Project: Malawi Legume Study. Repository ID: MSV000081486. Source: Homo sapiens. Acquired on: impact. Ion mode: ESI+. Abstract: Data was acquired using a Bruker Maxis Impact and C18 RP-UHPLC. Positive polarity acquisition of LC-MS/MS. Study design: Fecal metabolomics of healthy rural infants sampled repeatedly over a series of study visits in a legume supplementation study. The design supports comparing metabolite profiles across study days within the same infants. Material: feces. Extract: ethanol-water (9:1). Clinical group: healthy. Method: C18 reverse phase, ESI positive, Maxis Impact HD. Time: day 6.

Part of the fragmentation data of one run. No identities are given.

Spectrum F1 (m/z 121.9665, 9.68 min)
msms:
  82.9329: 2
  106.0774: 4
  107.0574: 3
  121.9657: 100

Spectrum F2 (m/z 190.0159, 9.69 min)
msms:
  87.9780: 34
  104.0078: 100
  108.0569: 18
  121.0744: 6
  122.0235: 9
  123.0148: 9
  126.0673: 10
  133.0770: 7
  137.0961: 9
  147.0112: 16
  148.0059: 6
  148.0891: 7
  149.0906: 6
  150.1014: 7
  160.0998: 9
  161.0858: 7
  165.9420: 7
  175.1116: 8

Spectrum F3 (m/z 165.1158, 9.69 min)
msms:
  107.0601: 5
  115.0281: 4
  120.0820: 3
  123.0891: 6
  124.0457: 4
  124.0862: 100
  125.0897: 6
  128.0767: 3
  147.0950: 9
  148.0879: 27
  149.0438: 2
  149.0815: 10

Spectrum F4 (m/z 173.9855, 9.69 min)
msms:
  113.0775: 72
  133.0642: 69
  136.0762: 100

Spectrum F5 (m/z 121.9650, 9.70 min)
msms:
  75.0150: 4
  82.0619: 4
  103.9537: 2
  121.9655: 100

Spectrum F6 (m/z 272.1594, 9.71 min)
msms:
  124.0884: 22
  135.0018: 42
  146.0800: 11
  148.0856: 14
  149.1040: 13
  162.9064: 8
  184.8884: 10
  189.1134: 14
  201.1208: 11
  202.1023: 10
  204.9831: 7
  214.1731: 8
  229.0976: 10
  229.1409: 7
  230.1403: 100
  232.8944: 11
  245.1870: 12
  270.2974: 12

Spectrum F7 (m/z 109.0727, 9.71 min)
msms:
  108.0639: 12
  108.0794: 14
  109.0759: 100

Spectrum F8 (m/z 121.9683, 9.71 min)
msms:
  98.9504: 2
  106.0720: 3
  121.9662: 100

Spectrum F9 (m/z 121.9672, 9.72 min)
msms:
  80.9402: 2
  98.9468: 1
  107.0625: 1
  107.0765: 1
  121.9650: 100

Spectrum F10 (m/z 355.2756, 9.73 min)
msms:
  90.9761: 19
  137.0518: 6
  145.0967: 5
  145.9351: 7
  188.2077: 6
  204.9156: 6
  212.0341: 5
  216.9228: 12
  226.9476: 15
  238.1144: 6
  251.1287: 8
  251.9487: 6
  286.9858: 11
  296.1410: 12
  353.1967: 8
  353.2269: 6
  353.2711: 7
  355.2791: 100

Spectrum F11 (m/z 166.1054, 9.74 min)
msms:
  83.0605: 3
  84.0423: 4
  107.0591: 7
  123.0815: 3
  123.1579: 3
  124.0538: 4
  124.0869: 100
  125.0701: 7
  125.0918: 3
  148.0876: 11
  149.0785: 4

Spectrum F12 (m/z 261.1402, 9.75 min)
msms:
  90.9772: 100
  126.0316: 46
  138.1037: 34
  147.0675: 28
  150.0618: 30
  164.0805: 37
  171.1075: 39
  176.1187: 32
  177.0687: 37
  195.9664: 38
  234.1744: 27
  244.1175: 45
  244.1556: 27

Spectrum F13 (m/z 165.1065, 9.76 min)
msms:
  81.0397: 2
  83.0632: 8
  84.0448: 3
  108.0047: 4
  109.0750: 5
  121.0604: 3
  124.0865: 100
  125.0713: 9
  148.0611: 4
  148.0848: 18

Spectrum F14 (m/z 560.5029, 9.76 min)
msms:
  89.0492: 9
  107.9660: 7
  137.1080: 11
  198.0874: 8
  209.1080: 7
  226.9491: 15
  275.1319: 8
  327.0117: 9
  337.0995: 8
  365.1161: 8
  425.0543: 10
  457.2783: 8
  515.3076: 20
  515.3227: 21
  557.4110: 9
  558.2977: 15
  558.8866: 7
  560.4988: 100

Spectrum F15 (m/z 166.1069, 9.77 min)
msms:
  83.0593: 3
  84.0453: 3
  107.0621: 9
  109.0302: 2
  114.9750: 3
  122.0736: 2
  123.0955: 3
  124.0864: 100
  125.0506: 2
  125.0829: 8
  148.0871: 9
  149.0735: 3
  150.0663: 3
  151.0719: 2

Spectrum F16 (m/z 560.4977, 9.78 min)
msms:
  147.0147: 38
  152.9657: 31
  171.0378: 36
  183.9046: 33
  196.2191: 34
  226.9541: 100
  247.1662: 34
  256.9019: 33
  270.9836: 33
  282.2720: 33
  457.2817: 34
  498.5749: 33
  515.3136: 39
  516.3246: 46
  546.5286: 42
  557.3060: 39
  557.3781: 36
  558.4467: 60

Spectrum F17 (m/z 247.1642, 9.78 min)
msms:
  80.9475: 6
  109.0830: 3
  124.0867: 100
  125.0903: 10
  138.0991: 4
  148.0887: 21
  158.0381: 5
  161.0690: 3
  164.0608: 3
  165.0580: 3
  165.1140: 6
  189.1132: 3
  190.1308: 6
  201.1131: 2
  203.0182: 3
  206.1459: 7
  229.1385: 3
  247.1662: 22

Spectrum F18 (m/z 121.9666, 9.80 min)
msms:
  121.0785: 3
  121.9655: 100
  122.0629: 2
  122.0958: 20

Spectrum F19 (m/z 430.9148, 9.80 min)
msms:
  82.0302: 7
  87.9777: 5
  90.9776: 19
  158.9626: 21
  170.0327: 9
  189.0670: 5
  226.9484: 100
  227.9568: 10
  294.9344: 7
  311.2882: 9
  365.1358: 22
  366.1504: 5
  373.2440: 5
  415.2844: 6
  428.1996: 5
  428.3039: 24
  429.2838: 28
  429.3161: 17

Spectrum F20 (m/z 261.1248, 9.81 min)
msms:
  90.9774: 8
  92.9838: 2
  109.9924: 2
  126.0272: 13
  126.0629: 2
  135.0987: 3
  136.0865: 2
  179.1136: 2
  189.0929: 2
  190.0577: 2
  191.9014: 3
  202.1007: 3
  203.1386: 3
  215.9969: 4
  243.0613: 3
  244.1457: 4
  261.1281: 100

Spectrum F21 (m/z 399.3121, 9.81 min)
msms:
  89.0584: 3
  116.0792: 3
  179.0642: 3
  179.1089: 3
  204.0574: 4
  223.1720: 4
  265.0059: 4
  323.1353: 3
  327.3396: 3
  329.1460: 4
  331.9573: 4
  337.2357: 3
  340.1194: 3
  397.1873: 3
  397.2383: 3
  397.2845: 5
  397.3310: 4
  399.3080: 100

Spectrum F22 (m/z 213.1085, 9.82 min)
msms:
  152.0087: 7
  169.0280: 8
  173.9815: 5
  177.0802: 7
  181.1073: 5
  185.1084: 8
  195.0149: 9
  196.0203: 6
  213.1113: 100

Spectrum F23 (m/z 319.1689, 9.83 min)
msms:
  184.8849: 23
  194.0617: 6
  194.0926: 6
  195.0762: 5
  213.1062: 9
  213.9779: 8
  233.0329: 6
  237.1120: 6
  243.1150: 10
  252.1095: 7
  252.8660: 6
  263.8441: 9
  272.2013: 11
  275.1246: 7
  276.1642: 6
  317.1249: 25
  317.2047: 11
  319.1675: 100

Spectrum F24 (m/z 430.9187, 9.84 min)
msms:
  80.9486: 6
  87.0436: 7
  90.9755: 25
  124.1186: 7
  158.9285: 6
  158.9646: 29
  161.0202: 8
  165.0910: 7
  182.9610: 9
  226.9497: 100
  252.8701: 6
  294.9383: 8
  360.9545: 8
  361.2348: 6
  426.0352: 7
  428.3037: 37
  429.2888: 50
  429.3194: 30

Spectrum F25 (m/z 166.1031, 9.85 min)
msms:
  83.0591: 3
  84.0439: 9
  106.9102: 2
  107.0597: 4
  108.9089: 3
  124.0872: 100
  125.0725: 9
  125.0850: 11
  126.1019: 2
  148.0856: 11
  149.0805: 7

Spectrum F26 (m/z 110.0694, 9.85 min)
msms:
  88.0025: 8
  98.9529: 8
  110.0718: 100

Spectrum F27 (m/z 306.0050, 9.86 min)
msms:
  90.9771: 20
  132.9840: 18
  152.0010: 23
  155.9632: 26
  163.1352: 32
  168.0388: 25
  170.0299: 45
  176.1207: 26
  179.0483: 19
  190.0191: 87
  191.0185: 16
  240.7336: 21
  258.9977: 25
  259.9141: 15
  280.9810: 18
  290.1183: 18
  304.1917: 18
  304.2968: 100

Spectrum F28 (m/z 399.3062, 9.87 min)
msms:
  80.9462: 3
  89.0587: 3
  105.0083: 3
  137.1058: 3
  147.0146: 4
  179.0629: 3
  215.8282: 4
  229.0344: 3
  233.1084: 3
  234.0143: 3
  263.9562: 4
  270.0182: 3
  280.1087: 3
  284.0917: 3
  333.2161: 3
  397.1710: 3
  397.2691: 3
  399.3070: 100

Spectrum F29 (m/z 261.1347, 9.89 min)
msms:
  84.0643: 15
  90.9755: 16
  91.9293: 17
  123.0812: 14
  126.0275: 100
  147.0144: 16
  158.9677: 24
  161.1074: 16
  166.0927: 12
  202.1355: 12
  203.1326: 9
  210.9239: 9
  215.1032: 10
  243.0230: 17

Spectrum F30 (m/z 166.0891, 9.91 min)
msms:
  82.0306: 3
  83.0606: 4
  84.0427: 8
  84.0593: 4
  85.0402: 3
  124.0456: 2
  124.0869: 100
  125.0813: 15
  125.1061: 2
  127.0788: 3
  135.0895: 3
  140.8949: 4
  148.0868: 19
  149.0758: 4
  149.1286: 2
  152.0897: 3
  154.0664: 2

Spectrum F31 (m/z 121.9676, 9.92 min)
msms:
  94.0648: 3
  113.0775: 2
  121.9659: 100

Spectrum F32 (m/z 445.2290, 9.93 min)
msms:
  158.9617: 10
  179.0742: 11
  195.9718: 15
  213.9861: 11
  226.9555: 19
  255.9239: 13
  259.0347: 11
  315.0915: 12
  331.9519: 9
  337.1057: 9
  389.1851: 14
  394.2712: 11
  399.2227: 17
  399.2528: 13
  399.9333: 9
  443.2270: 23
  443.2823: 21
  443.3312: 100

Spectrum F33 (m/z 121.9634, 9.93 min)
msms:
  80.0499: 3
  83.0504: 3
  121.9662: 100

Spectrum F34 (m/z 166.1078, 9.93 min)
msms:
  84.0473: 2
  90.9754: 3
  97.0714: 3
  124.0871: 100
  125.0809: 10
  148.0910: 9

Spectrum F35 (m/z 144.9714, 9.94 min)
msms:
  121.9656: 100
  122.9684: 3
  123.9650: 4
  131.9621: 12

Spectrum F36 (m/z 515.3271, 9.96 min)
msms:
  169.0400: 67
  209.0853: 58
  211.2247: 51
  218.9205: 100
  226.9552: 71
  231.0107: 51
  243.9487: 58
  277.1426: 53
  295.8922: 47
  333.9409: 56
  337.0939: 60
  368.0146: 56
  383.0141: 53
  399.9393: 56
  445.1231: 58
  511.5540: 60
  513.2967: 67
  513.3728: 55

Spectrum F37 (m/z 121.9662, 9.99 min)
msms:
  83.0612: 4
  106.0453: 2
  121.9660: 100

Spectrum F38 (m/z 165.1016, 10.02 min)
msms:
  83.0590: 7
  84.0450: 4
  107.0608: 12
  108.0410: 3
  108.0653: 2
  123.0823: 7
  124.0870: 100
  125.0799: 18
  137.0721: 3
  148.0865: 27

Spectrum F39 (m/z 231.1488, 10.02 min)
msms:
  80.9475: 19
  124.0846: 17
  131.0588: 44
  140.8324: 31
  147.0121: 53
  148.0849: 100
  149.0685: 58
  150.0738: 17
  160.0931: 31
  162.9987: 31
  165.0119: 19
  171.0945: 17
  175.0967: 20
  188.1208: 22
  189.1085: 23
  190.1081: 17
  190.9040: 39
  201.1346: 19

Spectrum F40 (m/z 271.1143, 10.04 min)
msms:
  100.1186: 10
  134.9793: 6
  135.0019: 48
  148.0878: 7
  149.0708: 9
  163.1003: 8
  184.9394: 7
  187.0933: 8
  189.1109: 6
  191.0947: 7
  209.0254: 7
  213.1133: 9
  227.1207: 7
  230.1388: 100
  231.1234: 23
  231.1406: 30
  244.9171: 7
  269.1355: 14

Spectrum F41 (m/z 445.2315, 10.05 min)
msms:
  101.0755: 4
  165.1137: 4
  175.0303: 4
  246.1329: 5
  259.0352: 5
  263.9568: 5
  264.9907: 4
  271.9792: 3
  311.0021: 5
  311.0323: 4
  331.0375: 4
  377.1795: 4
  389.1726: 6
  399.2386: 7
  442.3170: 5
  443.2617: 6
  443.3289: 47
  445.2364: 100

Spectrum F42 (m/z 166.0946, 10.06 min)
msms:
  83.0602: 2
  84.0451: 2
  107.0574: 3
  124.0870: 61
  125.0751: 6
  126.0726: 2
  148.0893: 5
  149.0746: 2
  166.0978: 100

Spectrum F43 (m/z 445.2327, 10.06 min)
msms:
  107.9667: 4
  166.0974: 4
  177.0269: 4
  179.0736: 3
  215.2588: 4
  260.0373: 4
  263.9580: 5
  308.9544: 3
  309.0772: 4
  315.0996: 5
  317.1816: 3
  331.9430: 4
  342.2076: 4
  347.1762: 4
  389.1824: 5
  399.2416: 7
  443.3382: 50
  445.2370: 100

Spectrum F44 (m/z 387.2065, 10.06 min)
msms:
  104.0082: 18
  137.0592: 28
  151.9996: 18
  164.0759: 20
  170.0275: 32
  182.8869: 18
  198.9547: 16
  216.9221: 19
  222.1396: 25
  255.0568: 15
  317.2055: 14
  328.2560: 15
  341.1257: 23
  341.1928: 43
  342.1992: 32
  385.1888: 21
  385.2569: 80
  385.2920: 100

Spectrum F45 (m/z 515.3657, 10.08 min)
msms:
  140.0665: 77
  178.0922: 70
  179.1356: 66
  195.9641: 100
  200.9737: 66
  235.1001: 55
  235.1366: 57
  240.9708: 60
  248.0880: 55
  309.1394: 98
  345.0215: 62
  369.8202: 57
  381.2012: 68
  399.9219: 89
  461.1815: 68
  467.3722: 64
  513.2261: 62
  513.2637: 83

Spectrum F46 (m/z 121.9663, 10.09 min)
msms:
  77.0416: 4
  83.0609: 2
  106.0639: 3
  121.9656: 100

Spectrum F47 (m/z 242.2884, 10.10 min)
msms:
  107.9645: 100
  120.0753: 35
  125.0956: 25
  143.0708: 40
  152.9647: 39
  161.1055: 43
  162.0485: 35
  172.1107: 31
  173.0956: 35
  195.9717: 95
  197.9954: 29
  199.1072: 45
  201.1100: 30
  203.0968: 41
  225.1143: 53
  240.1303: 25

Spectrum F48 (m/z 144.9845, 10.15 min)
msms:
  121.9656: 100
  123.9656: 4
  131.9615: 12
  144.9818: 35

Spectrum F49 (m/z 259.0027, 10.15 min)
msms:
  88.9743: 27
  90.9758: 100
  104.0099: 84
  123.0152: 30
  130.0692: 21
  148.0103: 53
  148.0856: 29
  149.0208: 26
  149.0607: 21
  155.0662: 18
  190.0182: 70
  191.0138: 42
  205.1530: 17
  230.1048: 17
  240.2706: 17
  257.1397: 24
  257.1754: 20
  257.2616: 28

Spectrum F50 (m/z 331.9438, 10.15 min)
msms:
  109.0674: 7
  124.0831: 16
  148.0034: 8
  149.0593: 100
  153.9685: 7
  158.9605: 8
  198.0317: 10
  207.1284: 14
  208.1033: 9
  233.1306: 7
  261.1385: 7
  263.9587: 7
  273.1477: 8
  274.0691: 7
  275.0881: 7
  276.1186: 7
  329.1589: 13
  330.1566: 28

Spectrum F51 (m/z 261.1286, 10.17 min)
msms:
  90.9780: 21
  105.0085: 5
  123.9861: 4
  126.0248: 27
  137.0911: 4
  158.9630: 11
  173.9825: 4
  205.1257: 3
  206.1132: 3
  215.1378: 4
  233.1388: 6
  243.1273: 7
  259.1678: 5
  261.1304: 100

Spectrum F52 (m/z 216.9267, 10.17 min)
msms:
  80.9473: 100
  82.9453: 10
  90.9743: 15
  104.9992: 19
  151.0139: 11
  158.0939: 16
  158.9642: 10
  161.0147: 17
  161.1076: 16
  174.0772: 11
  175.0922: 10
  176.1186: 11
  215.1292: 10
  216.9266: 17

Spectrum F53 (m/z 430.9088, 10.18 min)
msms:
  90.9771: 48
  158.9623: 33
  162.9969: 15
  213.9210: 8
  226.9245: 10
  226.9516: 100
  235.0193: 8
  259.0019: 8
  273.9617: 8
  297.0710: 11
  311.2951: 8
  357.1342: 11
  365.1331: 45
  385.9396: 10
  428.3077: 42
  429.2527: 14
  429.2852: 50
  429.3185: 34

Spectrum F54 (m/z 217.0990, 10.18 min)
msms:
  80.9482: 100
  90.9772: 86
  124.0895: 21
  148.9300: 15
  172.0865: 17
  173.9618: 20
  173.9920: 27
  175.0989: 15
  177.1197: 18
  200.1113: 11
  214.8831: 13

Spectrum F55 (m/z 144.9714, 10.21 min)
msms:
  121.9656: 100
  122.9673: 2
  123.9653: 5
  131.9613: 12

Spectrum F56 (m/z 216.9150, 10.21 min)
msms:
  80.9478: 100
  90.9794: 62
  148.0750: 15
  148.9312: 15
  148.9849: 13
  149.1071: 21
  160.0825: 22
  161.0982: 26
  175.1208: 25
  177.1121: 13
  187.1074: 17
  215.1238: 15

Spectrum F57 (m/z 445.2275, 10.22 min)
msms:
  90.9767: 16
  140.9767: 7
  179.0696: 16
  191.0134: 11
  195.9680: 12
  226.9507: 22
  242.9240: 10
  259.0311: 13
  263.9583: 27
  267.1221: 6
  277.1450: 7
  309.0281: 8
  331.9444: 26
  342.0283: 7
  387.1867: 7
  399.2338: 35
  443.2271: 18
  443.3358: 100

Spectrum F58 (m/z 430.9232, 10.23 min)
msms:
  90.9767: 34
  153.0893: 7
  158.9633: 22
  163.1088: 6
  170.0313: 13
  184.8873: 8
  190.0109: 11
  191.0649: 6
  191.9095: 10
  226.9511: 100
  286.9790: 10
  297.0620: 6
  311.2920: 22
  361.1683: 6
  365.1359: 20
  428.3166: 17
  429.2812: 30
  429.3080: 24

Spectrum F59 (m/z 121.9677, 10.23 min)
msms:
  80.9374: 5
  121.9652: 100

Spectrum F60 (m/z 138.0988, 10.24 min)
msms:
  97.0624: 4
  97.0772: 3
  101.9152: 3
  123.0675: 3
  138.1014: 100

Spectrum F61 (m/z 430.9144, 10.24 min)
msms:
  90.9775: 34
  95.0825: 6
  149.0634: 8
  158.9673: 29
  191.0224: 10
  209.0767: 7
  226.9180: 6
  226.9515: 100
  239.1613: 7
  289.1359: 7
  311.2967: 7
  362.9897: 9
  365.1363: 12
  375.1844: 7
  419.4236: 9
  428.3013: 24
  429.2803: 31
  429.3069: 30

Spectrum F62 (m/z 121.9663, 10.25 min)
msms:
  82.0700: 2
  93.0707: 2
  121.9650: 100

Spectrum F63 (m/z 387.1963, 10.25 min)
msms:
  80.9515: 7
  123.0209: 5
  125.1376: 6
  135.0000: 4
  168.0363: 8
  169.0332: 11
  184.9784: 6
  190.0200: 8
  191.0115: 7
  216.9207: 5
  234.0190: 5
  258.9982: 5
  267.1320: 6
  284.1649: 7
  341.1949: 21
  385.1956: 6
  385.2556: 32
  387.1967: 100

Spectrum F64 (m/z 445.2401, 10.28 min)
msms:
  158.9642: 4
  168.0328: 3
  175.0368: 3
  195.9720: 7
  226.9485: 3
  241.0418: 3
  263.9554: 6
  294.9394: 3
  315.0946: 7
  315.3836: 3
  331.9528: 7
  341.2012: 3
  375.2212: 5
  389.1740: 5
  399.2401: 3
  443.2186: 6
  443.3318: 41
  445.2381: 100

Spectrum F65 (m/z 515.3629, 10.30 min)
msms:
  79.9656: 7
  90.9773: 6
  155.0732: 8
  157.0804: 7
  181.0863: 7
  183.0929: 7
  226.9537: 10
  235.9561: 6
  243.9385: 11
  337.8353: 8
  440.8557: 6
  440.9199: 7
  445.2128: 10
  447.0007: 7
  486.3167: 8
  504.8040: 7
  512.3690: 6
  515.3568: 100

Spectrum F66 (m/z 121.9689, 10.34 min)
msms:
  80.9392: 4
  83.0597: 4
  121.9654: 100

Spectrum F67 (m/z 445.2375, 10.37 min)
msms:
  87.9764: 3
  90.9787: 4
  106.9707: 4
  179.0694: 4
  195.0978: 4
  195.9713: 5
  226.9554: 6
  259.0289: 3
  263.9515: 3
  331.3015: 4
  333.1097: 4
  377.9525: 3
  389.1732: 3
  399.2314: 5
  419.7173: 3
  443.2368: 8
  443.3334: 42
  445.2365: 100

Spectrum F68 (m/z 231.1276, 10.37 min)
msms:
  87.9788: 17
  104.0071: 21
  124.0835: 18
  131.0570: 18
  147.0132: 10
  147.0744: 12
  148.0876: 59
  149.0844: 33
  153.1231: 13
  162.9975: 15
  174.1045: 15
  189.1122: 57
  190.0993: 26
  190.8998: 33
  190.9727: 16
  231.1257: 100

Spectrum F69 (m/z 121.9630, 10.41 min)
msms:
  121.9647: 100
  122.0714: 25
  122.0961: 51

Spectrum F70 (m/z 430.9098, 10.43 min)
msms:
  81.0490: 6
  90.9780: 27
  91.9835: 6
  135.0007: 6
  158.9628: 29
  216.9218: 6
  226.9512: 100
  227.9574: 10
  228.9657: 6
  294.0697: 8
  316.9700: 6
  362.9337: 7
  365.1371: 16
  428.2975: 14
  429.2534: 18
  429.2852: 35
  429.3229: 29
  429.3554: 8

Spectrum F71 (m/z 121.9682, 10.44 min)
msms:
  98.9490: 2
  120.0818: 2
  121.9658: 100

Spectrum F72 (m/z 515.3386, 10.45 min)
msms:
  90.9784: 89
  158.9638: 70
  177.0113: 55
  195.0273: 74
  204.0694: 58
  220.1036: 55
  233.0240: 57
  234.0197: 68
  255.9696: 51
  263.9607: 100
  269.1472: 55
  297.0930: 66
  297.1435: 51
  343.1076: 51
  365.1333: 58
  399.9271: 72
  401.0062: 51
  470.9693: 77

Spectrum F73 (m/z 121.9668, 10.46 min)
msms:
  82.0650: 2
  106.0470: 3
  121.9658: 100

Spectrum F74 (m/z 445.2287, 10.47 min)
msms:
  159.0204: 3
  177.0285: 3
  181.0835: 3
  195.9661: 3
  197.0791: 4
  226.9554: 3
  242.9196: 4
  263.9632: 3
  315.0919: 3
  331.9396: 7
  332.9579: 3
  389.1586: 4
  399.2393: 4
  443.2231: 9
  443.2570: 4
  443.2952: 10
  443.3347: 35
  445.2350: 100

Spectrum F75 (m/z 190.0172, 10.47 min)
msms:
  87.9624: 11
  87.9780: 34
  103.9558: 10
  104.0080: 100
  104.9874: 12
  105.0052: 31
  122.0186: 32
  123.0526: 14
  131.0620: 14
  132.0565: 11
  134.0964: 9
  145.0267: 16
  147.0127: 13
  148.0545: 11
  148.0862: 19
  157.0880: 10
  165.9815: 15
  190.0202: 16

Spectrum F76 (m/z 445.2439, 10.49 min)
msms:
  106.9522: 11
  152.9616: 13
  179.0678: 39
  195.9704: 18
  226.9450: 17
  263.9563: 30
  277.0685: 12
  308.9679: 16
  331.9453: 38
  337.1183: 13
  343.1601: 10
  371.1582: 11
  375.1725: 19
  399.2322: 33
  399.9311: 12
  430.6630: 16
  443.2265: 17
  443.3319: 100
